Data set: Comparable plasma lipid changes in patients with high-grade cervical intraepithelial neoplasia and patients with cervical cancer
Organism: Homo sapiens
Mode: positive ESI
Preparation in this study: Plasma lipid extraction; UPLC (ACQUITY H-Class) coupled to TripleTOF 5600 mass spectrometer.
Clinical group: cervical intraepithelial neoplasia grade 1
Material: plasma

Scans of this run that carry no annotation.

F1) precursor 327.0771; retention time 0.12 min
- 327.080[100]
- 174.992[24]
- 251.003[22]
- 250.997[20]
- 174.989[17]
- 98.984[7]
- 174.985[5]

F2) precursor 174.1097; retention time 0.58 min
- 174.107[100]
- 131.073[67]
- 132.062[67]
- 144.080[67]
- 157.137[67]
- 68.061[33]
- 73.040[33]
- 86.061[33]
- 99.091[33]
- 112.919[33]
- 120.081[33]
- 127.087[33]
- 128.054[33]
- 129.139[33]
- 130.062[33]
- 132.065[33]
- 132.066[33]
- 132.075[33]
- 132.081[33]
- 132.083[33]
- 132.884[33]

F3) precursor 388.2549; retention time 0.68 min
- 371.234[100]
- 388.251[100]
- 388.259[80]
- 371.223[75]
- 177.118[15]
- 133.085[10]
- 241.172[10]
- 327.202[10]
- 371.207[10]
- 371.313[10]

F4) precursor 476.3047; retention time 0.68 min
- 476.302[100]
- 476.311[53]
- 459.275[22]
- 459.266[18]
- 459.284[18]
- 459.297[15]
- 459.290[12]
- 133.083[3]
- 247.126[3]
- 265.161[3]
- 269.024[3]
- 277.102[3]
- 283.187[3]
- 295.098[3]
- 302.313[3]
- 340.830[3]
- 460.424[3]

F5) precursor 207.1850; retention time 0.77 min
- 207.184[100]
- 146.916[14]
- 131.107[9]
- 151.097[9]

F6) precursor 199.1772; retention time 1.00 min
- 158.010[100]
- 158.013[83]
- 199.181[65]
- 199.175[61]
- 158.019[26]
- 86.096[17]
- 157.973[17]
- 98.976[13]
- 69.035[9]
- 69.071[9]
- 69.076[9]
- 112.073[9]
- 138.964[9]

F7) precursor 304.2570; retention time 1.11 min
- 304.260[100]
- 113.057[45]
- 199.167[39]
- 113.062[34]
- 287.152[34]
- 111.116[28]
- 199.171[28]
- 219.166[28]
- 287.221[22]

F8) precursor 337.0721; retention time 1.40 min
- 59.064[100]
- 337.068[80]
- 337.073[70]
- 279.102[20]

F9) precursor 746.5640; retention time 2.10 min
- 746.571[100]
- 223.146[9]
- 446.843[9]
- 508.152[9]
- 631.528[9]
- 653.968[9]
- 683.854[9]
- 684.682[9]
- 684.830[9]
- 684.930[9]
- 684.993[9]
- 685.096[9]
- 685.603[9]
- 686.277[9]
- 694.391[9]

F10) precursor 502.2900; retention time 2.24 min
- 502.290[100]
- 502.284[55]
- 502.297[55]
- 361.271[50]
- 361.276[35]
- 361.263[20]
- 361.281[15]
- 104.105[5]

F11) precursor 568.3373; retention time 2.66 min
- 568.338[100]
- 568.344[42]
- 496.339[6]
- 184.082[3]
- 221.151[3]
- 496.307[3]

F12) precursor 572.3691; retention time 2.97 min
- 572.371[100]
- 542.821[13]
- 104.106[7]
- 514.399[7]
- 519.327[7]
- 542.327[7]

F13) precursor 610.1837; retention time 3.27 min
- 610.184[100]
- 355.070[10]
- 593.485[7]
- 203.145[3]

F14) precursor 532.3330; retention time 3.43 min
- 532.337[100]
- 532.330[72]
- 59.069[5]
- 146.981[5]
- 279.110[5]
- 294.739[5]
- 363.945[5]
- 426.937[5]
- 428.860[5]
- 431.915[5]
- 444.237[5]
- 459.342[5]
- 473.258[5]
- 474.088[5]
- 474.217[5]
- 480.573[5]
- 523.840[5]

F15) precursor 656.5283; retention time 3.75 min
- 656.530[100]
- 656.537[68]
- 656.519[65]
- 639.314[7]
- 639.507[7]

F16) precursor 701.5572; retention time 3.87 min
- 701.552[100]
- 701.559[83]
- 142.172[5]
- 641.409[5]
- 648.971[5]
- 656.584[5]
- 657.928[5]

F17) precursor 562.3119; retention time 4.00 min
- 562.305[100]
- 413.079[5]
- 414.272[5]
- 456.971[5]
- 479.292[5]
- 482.421[5]
- 499.915[5]
- 502.132[5]
- 503.241[5]
- 521.221[5]
- 531.653[5]
- 532.350[5]
- 545.417[5]
- 550.364[5]
- 550.417[5]

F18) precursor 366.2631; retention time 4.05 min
- 366.261[100]
- 88.115[87]
- 88.112[67]
- 88.119[58]
- 279.095[9]
- 349.289[9]
- 59.070[5]
- 84.085[5]

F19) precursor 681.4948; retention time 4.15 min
- 681.503[100]
- 681.489[93]
- 681.496[93]
- 640.451[7]
- 673.017[7]
- 672.962[7]

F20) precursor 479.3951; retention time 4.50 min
- 479.396[100]
- 88.112[42]
- 88.118[21]
- 89.115[10]
- 59.061[5]
- 59.067[5]
- 295.102[5]
- 336.154[5]
- 337.185[5]
- 359.971[5]
- 372.097[5]
- 378.145[5]
- 392.816[5]
- 394.947[5]

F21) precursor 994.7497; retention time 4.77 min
- 994.745[100]
- 994.763[76]
- 994.736[68]
- 904.738[8]
- 604.988[4]
- 636.388[4]

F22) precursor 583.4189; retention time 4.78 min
- 583.416[100]
- 583.426[70]
- 59.068[5]
- 117.119[5]
- 153.095[5]
- 335.241[5]
- 413.289[5]
- 431.287[5]
- 451.806[5]
- 459.927[5]
- 479.360[5]
- 498.763[5]
- 520.344[5]
- 521.776[5]
- 521.908[5]

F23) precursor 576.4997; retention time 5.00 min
- 576.503[100]
- 559.465[56]
- 279.232[47]
- 279.225[43]
- 559.455[26]
- 559.475[26]
- 559.482[21]
- 279.218[13]
- 559.445[13]

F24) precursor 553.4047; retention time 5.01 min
- 553.407[100]
- 286.056[7]
- 296.933[7]
- 328.204[7]
- 355.058[7]
- 387.867[7]
- 447.936[7]
- 466.055[7]
- 471.224[7]
- 493.151[7]
- 493.927[7]
- 509.194[7]
- 535.369[7]

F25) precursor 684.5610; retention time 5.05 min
- 684.560[100]
- 684.567[91]
- 355.061[8]
- 429.094[8]
- 667.548[8]

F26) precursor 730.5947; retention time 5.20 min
- 730.589[100]
- 730.596[100]
- 728.333[9]
- 385.274[5]
- 608.216[5]
- 608.805[5]
- 609.806[5]
- 668.726[5]
- 668.799[5]
- 668.887[5]
- 669.011[5]
- 669.761[5]

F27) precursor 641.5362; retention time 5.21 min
- 641.540[100]
- 641.533[88]
- 624.505[11]
- 133.086[4]
- 232.121[4]
- 495.126[4]
- 518.594[4]
- 532.609[4]
- 535.895[4]
- 536.447[4]
- 558.193[4]
- 566.401[4]
- 596.513[4]
- 603.431[4]
- 605.435[4]

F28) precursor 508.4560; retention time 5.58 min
- 508.452[100]
- 491.428[61]
- 491.418[49]
- 491.434[49]
- 491.409[20]
- 239.151[8]
- 341.339[8]

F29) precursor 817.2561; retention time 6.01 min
- 817.261[100]
- 817.249[89]
- 59.061[5]

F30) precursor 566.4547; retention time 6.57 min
- 566.455[100]
- 566.462[67]
- 104.108[11]
- 135.118[5]
- 241.163[5]
- 324.190[5]
- 434.110[5]
- 440.809[5]
- 445.175[5]
- 544.350[5]
- 549.757[5]

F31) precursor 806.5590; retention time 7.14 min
- 806.564[100]
- 806.548[73]
- 806.556[66]
- 184.072[4]
- 621.438[4]
- 132.136[2]
- 689.137[2]
- 718.833[2]

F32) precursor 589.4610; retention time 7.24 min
- 589.461[100]
- 59.063[11]
- 59.068[5]
- 59.074[5]
- 222.880[5]
- 474.801[5]
- 483.759[5]
- 483.793[5]
- 483.834[5]
- 485.865[5]
- 501.878[5]
- 504.817[5]
- 514.488[5]
- 518.508[5]
- 527.902[5]
- 529.823[5]
- 531.346[5]
- 536.377[5]

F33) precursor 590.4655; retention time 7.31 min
- 590.459[100]
- 590.469[85]
- 59.063[15]
- 59.067[7]
- 406.885[4]
- 460.484[4]
- 484.840[4]

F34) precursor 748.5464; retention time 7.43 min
- 748.550[100]
- 748.542[69]
- 675.538[31]
- 675.560[25]
- 675.523[19]
- 184.080[12]
- 170.129[6]

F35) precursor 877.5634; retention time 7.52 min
- 877.572[100]
- 877.555[86]
- 860.520[61]
- 860.528[55]
- 600.495[39]
- 600.520[35]
- 600.485[26]
- 600.509[26]
- 860.557[26]
- 860.508[19]
- 599.502[19]

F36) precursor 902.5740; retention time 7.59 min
- 902.581[100]
- 902.568[94]
- 625.514[49]
- 625.521[49]
- 885.564[49]
- 885.552[43]
- 625.528[37]
- 625.503[31]
- 625.535[31]
- 885.522[31]
- 885.535[31]

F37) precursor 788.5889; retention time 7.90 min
- 788.596[100]
- 788.580[52]
- 730.548[50]
- 730.529[47]
- 730.517[31]
- 730.536[31]

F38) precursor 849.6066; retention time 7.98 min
- 849.612[100]
- 572.545[63]
- 849.600[58]
- 572.562[47]
- 832.570[42]
- 832.583[42]
- 572.572[37]
- 832.558[31]
- 571.534[21]
- 757.555[21]
- 570.545[16]

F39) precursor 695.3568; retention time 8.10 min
- 695.358[100]
- 695.351[88]
- 59.060[12]
- 59.074[4]
- 280.052[4]
- 488.546[4]
- 673.752[4]
- 685.731[4]
- 693.352[4]

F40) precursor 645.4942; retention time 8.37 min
- 645.490[100]
- 645.498[73]
- 59.062[6]
- 59.069[6]
- 269.281[6]
- 523.745[6]
- 562.240[6]
- 562.672[6]
- 583.220[6]
- 586.422[6]
- 601.777[6]
- 601.826[6]
- 610.344[6]
- 615.206[6]
- 621.378[6]
- 621.731[6]
